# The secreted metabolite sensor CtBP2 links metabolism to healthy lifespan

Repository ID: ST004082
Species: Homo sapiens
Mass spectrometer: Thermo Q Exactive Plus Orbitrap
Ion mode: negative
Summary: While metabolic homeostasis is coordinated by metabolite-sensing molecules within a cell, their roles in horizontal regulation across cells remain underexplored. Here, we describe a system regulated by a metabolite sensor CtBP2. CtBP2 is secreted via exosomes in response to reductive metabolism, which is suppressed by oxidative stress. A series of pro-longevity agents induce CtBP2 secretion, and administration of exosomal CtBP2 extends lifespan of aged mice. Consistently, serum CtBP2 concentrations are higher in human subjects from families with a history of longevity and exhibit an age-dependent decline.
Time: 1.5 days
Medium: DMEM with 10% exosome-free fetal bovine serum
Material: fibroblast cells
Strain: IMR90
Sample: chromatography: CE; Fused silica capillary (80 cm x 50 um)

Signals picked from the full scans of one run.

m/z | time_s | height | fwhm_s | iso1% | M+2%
680.035 | 62 | 1.3e4 | 4 | 12 | -
96.969 | 93 | 8.5e4 | 2 | - | -
94.981 | 94 | 2.6e4 | 2 | - | -
96.960 | 94 | 5.4e3 | 4 | - | -
75.562 | 97 | 1.7e4 | 6 | - | -
76.970 | 100 | 1.4e4 | 8 | - | -
96.960 | 101 | 8.3e3 | 3 | - | -
94.981 | 102 | 3.3e4 | 9 | - | -
176.936 | 106 | 3.4e4 | 22 | - | -
73.029 | 106 | 8.8e3 | 15 | - | -
108.996 | 106 | 3.0e4 | 11 | - | -
76.970 | 106 | 1.3e4 | 7 | - | -
409.145 | 108 | 5.5e3 | 46 | - | -
174.947 | 108 | 3.7e4 | 18 | - | -
75.562 | 109 | 1.9e4 | 13 | - | -
682.015 | 110 | 2.0e4 | 46 | - | -
76.970 | 110 | 1.4e4 | 3 | - | -
681.039 | 111 | 6.5e4 | 48 | - | -
154.947 | 111 | 5.2e3 | 20 | - | -
155.002 | 111 | 1.0e4 | 20 | - | -
96.960 | 111 | 8.8e3 | 6 | - | -
412.882 | 111 | 6.7e3 | 45 | - | -
194.988 | 112 | 5.4e3 | 45 | - | -
94.981 | 112 | 3.9e4 | 3 | - | -
94.981 | 113 | 3.7e4 | 4 | - | -
325.184 | 114 | 9.6e3 | 46 | - | -
108.996 | 114 | 3.7e4 | 10 | - | -
110.985 | 114 | 1.4e4 | 29 | - | -
682.040 | 114 | 1.2e4 | 47 | - | -
174.947 | 115 | 4.0e4 | 17 | - | -
76.970 | 115 | 1.5e4 | 8 | - | -
94.981 | 117 | 4.2e4 | 4 | - | -
556.002 | 117 | 1.9e4 | 47 | 12 | -
334.879 | 117 | 1.7e4 | 45 | - | -
96.960 | 117 | 1.0e4 | 13 | - | -
352.890 | 117 | 6.5e3 | 44 | - | -
512.823 | 120 | 2.9e4 | 46 | - | -
510.859 | 120 | 6.2e3 | 46 | - | -
236.903 | 120 | 1.3e4 | 45 | - | -
76.970 | 121 | 1.5e4 | 2 | - | -
176.936 | 121 | 3.2e4 | 2 | - | -
176.936 | 123 | 4.0e4 | 4 | - | -
108.996 | 123 | 3.5e4 | 3 | - | -
75.562 | 123 | 1.8e4 | 5 | - | -
76.970 | 123 | 1.6e4 | 3 | - | -
432.856 | 123 | 1.0e4 | 47 | - | -
244.985 | 123 | 5.5e3 | 37 | - | -
314.905 | 125 | 6.1e3 | 46 | - | -
76.970 | 126 | 1.4e4 | 3 | - | -
73.029 | 126 | 1.0e4 | 23 | - | -
254.913 | 126 | 6.7e3 | 44 | - | -
96.968 | 126 | 5.6e3 | 10 | - | -
806.753 | 126 | 6.2e3 | 46 | - | -
94.981 | 127 | 4.0e4 | 9 | - | -
76.970 | 128 | 1.4e4 | 3 | - | -
292.923 | 128 | 1.3e5 | 47 | - | -
108.996 | 128 | 3.2e4 | 6 | - | -
194.946 | 130 | 2.3e5 | 46 | - | -
94.981 | 130 | 3.8e4 | 3 | - | -
76.970 | 130 | 1.4e4 | 4 | - | -
390.900 | 133 | 7.6e4 | 47 | - | -
174.947 | 133 | 3.5e4 | 3 | - | -
488.877 | 133 | 3.9e4 | 47 | - | -
94.981 | 134 | 3.8e4 | 7 | - | -
76.970 | 134 | 1.4e4 | 3 | - | -
176.936 | 135 | 3.6e4 | 7 | - | -
684.830 | 136 | 7.4e3 | 48 | - | -
311.168 | 137 | 1.1e4 | 46 | - | -
158.925 | 137 | 1.1e4 | 45 | - | -
216.928 | 137 | 7.2e3 | 44 | - | -
75.562 | 137 | 1.8e4 | 5 | - | -
586.854 | 138 | 2.3e4 | 46 | - | -
96.968 | 138 | 5.7e3 | 8 | - | -
196.951 | 138 | 5.1e3 | 40 | - | -
408.911 | 139 | 6.7e4 | 3 | 9 | 35
506.888 | 139 | 6.2e4 | 2 | - | -
157.010 | 139 | 1.4e4 | 2 | - | -
156.985 | 139 | 6.9e3 | 2 | - | -
880.783 | 139 | 5.4e3 | 2 | - | -
744.852 | 140 | 3.4e5 | 2 | - | -
157.994 | 140 | 2.5e5 | 2 | 18 | 12
686.811 | 140 | 4.3e4 | 3 | 27 | 58
784.788 | 140 | 4.3e4 | 2 | 33 | 80
884.764 | 140 | 4.1e4 | 2 | - | -
141.017 | 140 | 4.0e4 | 3 | - | -
156.987 | 140 | 4.0e4 | 2 | - | -
882.765 | 140 | 3.7e4 | 2 | - | -
156.994 | 140 | 2.6e4 | 2 | - | -
722.786 | 140 | 2.4e4 | 2 | - | -
980.743 | 140 | 2.3e4 | 2 | - | -
820.764 | 140 | 1.8e4 | 2 | - | -
724.785 | 140 | 1.6e4 | 2 | - | -
156.986 | 140 | 1.4e4 | 2 | - | -
238.994 | 140 | 1.0e4 | 2 | - | -
564.893 | 140 | 9.7e3 | 2 | - | -
466.916 | 140 | 8.1e3 | 2 | - | -
662.870 | 140 | 7.4e3 | 2 | - | -
368.940 | 140 | 5.1e3 | 2 | - | -
158.970 | 140 | 1.0e5 | 3 | 3 | 10
428.856 | 140 | 8.5e4 | 4 | - | -
